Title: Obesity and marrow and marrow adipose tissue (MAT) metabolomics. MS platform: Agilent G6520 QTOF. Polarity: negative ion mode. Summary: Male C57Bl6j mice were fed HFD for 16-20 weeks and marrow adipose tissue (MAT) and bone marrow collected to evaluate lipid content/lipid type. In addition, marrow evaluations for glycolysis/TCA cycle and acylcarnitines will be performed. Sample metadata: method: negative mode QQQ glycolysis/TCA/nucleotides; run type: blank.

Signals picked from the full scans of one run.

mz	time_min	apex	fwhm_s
464.276	22.25	5.1e2	8
270.898	22.25	4.7e2	7
397.867	22.27	8.0e2	24
330.920	22.27	6.5e2	11
214.915	22.27	4.9e2	5
531.313	22.27	3.3e2	6
291.089	22.28	6.8e2	28
345.090	22.28	4.7e2	9
534.811	22.30	6.9e2	77
472.246	22.30	4.1e2	18
367.887	22.32	6.5e2	31
578.818	22.32	4.3e2	29
403.001	22.33	4.3e2	10
475.842	22.33	3.8e2	14
176.045	22.33	3.4e2	10
456.832	22.35	6.3e2	10
486.259	22.35	3.8e2	19
338.896	22.37	5.2e2	4
446.235	22.37	5.1e2	20
501.266	22.38	7.8e2	52
290.911	22.38	5.0e2	7
464.269	22.38	4.5e2	24
279.235	22.40	7.9e2	35
270.902	22.40	5.4e2	28
398.867	22.40	5.1e2	20
276.934	22.40	4.4e2	12
338.900	22.42	5.3e2	12
485.265	22.42	4.2e2	7
253.021	22.42	4.2e2	13
214.912	22.42	3.8e2	10
345.090	22.43	4.6e2	21
195.812	22.45	7.8e2	49
313.905	22.45	5.5e2	5
348.877	22.45	5.4e2	50
504.306	22.46	7.4e2	7
490.288	22.46	6.6e2	24
418.231	22.46	6.0e2	44
517.288	22.46	3.8e2	8
579.333	22.48	3.5e2	19
164.837	22.50	7.7e2	35
249.977	22.50	5.6e2	11
529.286	22.50	4.6e2	6
518.853	22.50	3.6e2	11
284.272	22.53	5.1e2	4
446.239	22.53	3.7e2	13
504.296	22.55	6.3e2	16
309.099	22.55	5.0e2	11
532.315	22.55	4.6e2	16
440.874	22.56	5.9e2	59
485.270	22.56	3.3e2	8
290.905	22.60	6.7e2	32
367.891	22.60	4.6e2	22
635.350	22.60	3.7e2	7
330.920	22.61	8.0e2	99
371.870	22.61	6.1e2	20
339.035	22.61	5.9e2	47
309.103	22.61	5.9e2	11
276.931	22.61	4.3e2	20
499.290	22.63	3.2e2	9
136.938	22.65	7.1e2	13
490.281	22.65	5.9e2	22
332.916	22.65	3.9e2	10
486.254	22.66	4.0e2	13
176.046	22.68	4.8e2	7
372.971	22.68	3.8e2	4
313.910	22.70	6.4e2	17
398.869	22.70	4.3e2	5
306.076	22.71	5.1e2	17
476.839	22.73	3.3e2	8
372.868	22.75	6.9e2	23
504.304	22.75	6.5e2	34
338.898	22.75	6.3e2	51
456.834	22.75	5.0e2	61
515.286	22.76	5.9e2	36
501.267	22.78	7.5e2	44
249.977	22.78	5.5e2	20
291.091	22.80	6.0e2	8
505.279	22.80	4.6e2	16
446.239	22.80	4.3e2	11
473.273	22.80	4.2e2	12
259.924	22.81	7.2e2	15
397.867	22.83	7.9e2	37
257.930	22.83	6.8e2	9
513.300	22.86	5.1e2	13
156.947	22.88	4.5e2	10
505.279	22.90	5.5e2	5
398.865	22.90	4.8e2	6
309.104	22.91	3.4e2	6
209.935	22.93	6.3e2	14
517.280	22.93	4.5e2	43
477.264	22.93	3.9e2	7
529.295	22.96	5.3e2	46
195.810	23.00	6.9e2	49
395.874	23.01	3.7e2	5
256.238	23.06	6.0e2	24
446.234	23.06	5.4e2	12
491.267	23.06	4.3e2	5
372.867	23.06	4.3e2	11
365.889	23.08	5.8e2	7
470.255	23.09	5.9e2	11
